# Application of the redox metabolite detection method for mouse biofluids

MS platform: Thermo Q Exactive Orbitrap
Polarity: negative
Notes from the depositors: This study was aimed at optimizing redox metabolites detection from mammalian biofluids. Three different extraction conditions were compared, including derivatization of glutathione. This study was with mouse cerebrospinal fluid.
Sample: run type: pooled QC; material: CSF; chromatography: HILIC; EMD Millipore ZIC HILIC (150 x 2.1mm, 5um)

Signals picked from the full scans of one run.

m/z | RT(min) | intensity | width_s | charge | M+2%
202.988 | 3.98 | 1.8e6 | 23 | - | -
261.991 | 3.98 | 1.5e6 | 16 | - | -
154.997 | 3.98 | 1.2e6 | 19 | - | -
78.906 | 3.98 | 1.0e6 | 32 | - | -
398.958 | 4.00 | 2.1e6 | 20 | - | -
213.993 | 4.00 | 1.1e7 | 32 | 1 | -
172.023 | 4.00 | 7.4e6 | 26 | - | -
258.001 | 4.00 | 7.2e6 | 9 | - | -
216.980 | 4.00 | 4.1e6 | 32 | - | -
162.003 | 4.00 | 3.8e6 | 28 | - | -
276.989 | 4.00 | 3.6e6 | 31 | - | -
139.986 | 4.00 | 2.3e6 | 26 | - | -
301.013 | 4.02 | 1.8e6 | 15 | - | -
153.997 | 4.03 | 1.0e8 | 35 | 1 | -
303.976 | 4.03 | 3.8e7 | 30 | - | -
261.981 | 4.03 | 1.8e7 | 30 | - | -
260.994 | 4.03 | 9.3e6 | 33 | - | -
135.987 | 4.03 | 4.4e6 | 25 | - | -
175.010 | 4.03 | 3.5e6 | 32 | - | -
245.983 | 4.03 | 3.4e6 | 29 | - | -
201.993 | 4.03 | 3.2e6 | 22 | - | -
232.987 | 4.03 | 3.2e6 | 22 | - | -
228.980 | 4.03 | 3.1e6 | 13 | - | -
225.998 | 4.03 | 2.8e6 | 13 | - | -
394.925 | 4.03 | 2.4e6 | 4 | - | -
398.968 | 4.03 | 1.9e6 | 25 | - | -
184.024 | 4.03 | 1.8e6 | 16 | - | -
243.986 | 4.03 | 1.8e6 | 10 | - | -
105.022 | 4.03 | 1.3e6 | 9 | - | -
353.976 | 4.03 | 9.8e5 | 4 | - | -
261.517 | 4.05 | 1.4e6 | 25 | - | -
257.983 | 4.05 | 2.4e9 | 31 | 1 | 9
138.987 | 4.05 | 3.2e8 | 22 | 1 | 4
229.988 | 4.05 | 2.4e8 | 31 | 1 | -
306.987 | 4.05 | 1.6e8 | 32 | 1 | 9
350.977 | 4.05 | 8.1e7 | 27 | 1 | -
273.977 | 4.05 | 4.8e7 | 31 | 1 | 10
122.992 | 4.05 | 4.0e7 | 19 | 1 | 20
196.980 | 4.05 | 2.7e7 | 34 | - | -
232.975 | 4.05 | 1.5e7 | 28 | - | -
199.011 | 4.05 | 1.2e7 | 31 | - | -
193.008 | 4.05 | 5.7e6 | 26 | - | -
276.983 | 4.05 | 4.7e6 | 25 | - | -
305.972 | 4.05 | 4.1e6 | 20 | - | -
201.002 | 4.05 | 2.7e6 | 32 | - | -
174.003 | 4.05 | 2.6e6 | 25 | - | -
212.985 | 4.05 | 1.5e6 | 32 | - | -
188.985 | 4.05 | 1.4e6 | 23 | - | -
235.978 | 4.05 | 9.9e5 | 8 | - | -
201.998 | 4.05 | 9.4e5 | 6 | - | -
207.983 | 4.05 | 9.1e5 | 16 | - | -
206.991 | 4.05 | 9.1e5 | 13 | - | -
152.990 | 4.08 | 1.8e8 | 34 | - | -
169.992 | 4.08 | 9.9e7 | 32 | 1 | -
197.987 | 4.08 | 9.7e7 | 28 | 1 | 5
138.020 | 4.08 | 1.3e7 | 34 | - | -
154.985 | 4.08 | 7.5e6 | 28 | - | -
304.979 | 4.08 | 5.7e6 | 20 | - | -
171.016 | 4.08 | 3.5e6 | 28 | - | -
256.975 | 4.08 | 2.6e6 | 19 | - | -
262.984 | 4.08 | 2.2e6 | 9 | - | -
164.990 | 4.08 | 2.1e6 | 29 | - | -
123.987 | 4.08 | 1.8e6 | 29 | - | -
215.988 | 4.08 | 1.3e6 | 9 | - | -
154.994 | 4.08 | 1.1e6 | 15 | - | -
146.008 | 4.08 | 9.9e5 | 6 | - | -
260.989 | 4.10 | 1.9e7 | 28 | - | -
261.509 | 4.10 | 8.9e5 | 31 | - | -
275.980 | 4.10 | 4.8e7 | 30 | - | -
257.997 | 4.10 | 1.7e7 | 29 | - | -
793.945 | 4.10 | 6.8e6 | 34 | 1 | -
155.993 | 4.10 | 4.9e6 | 32 | - | -
261.974 | 4.10 | 4.4e6 | 25 | - | -
395.001 | 4.10 | 3.4e6 | 12 | - | -
106.996 | 4.10 | 3.1e6 | 28 | - | -
168.985 | 4.10 | 2.9e6 | 26 | - | -
309.986 | 4.10 | 2.5e6 | 12 | - | -
257.870 | 4.10 | 2.4e6 | 6 | - | -
200.014 | 4.10 | 2.2e6 | 23 | - | -
185.970 | 4.10 | 2.1e6 | 32 | - | -
205.975 | 4.10 | 1.9e6 | 22 | - | -
141.986 | 4.10 | 1.4e6 | 16 | - | -
82.996 | 4.10 | 1.2e6 | 18 | - | -
258.549 | 4.10 | 8.8e5 | 4 | - | -
230.982 | 4.12 | 6.7e6 | 21 | - | -
110.991 | 4.12 | 3.1e7 | 10 | 1 | -
231.983 | 4.12 | 2.1e7 | 32 | - | -
227.006 | 4.12 | 1.3e7 | 29 | 1 | -
153.993 | 4.12 | 1.1e7 | 16 | - | -
228.014 | 4.12 | 1.1e7 | 30 | 1 | -
203.996 | 4.12 | 5.6e6 | 28 | - | -
277.977 | 4.12 | 4.9e6 | 27 | - | -
138.980 | 4.12 | 2.7e6 | 9 | - | -
159.985 | 4.12 | 2.5e6 | 16 | - | -
214.988 | 4.12 | 2.5e6 | 26 | - | -
134.008 | 4.12 | 1.9e6 | 29 | - | -
234.970 | 4.12 | 1.8e6 | 9 | - | -
229.975 | 4.12 | 1.6e6 | 9 | - | -
153.989 | 4.12 | 1.6e6 | 10 | - | -
212.019 | 4.12 | 1.5e6 | 26 | - | -
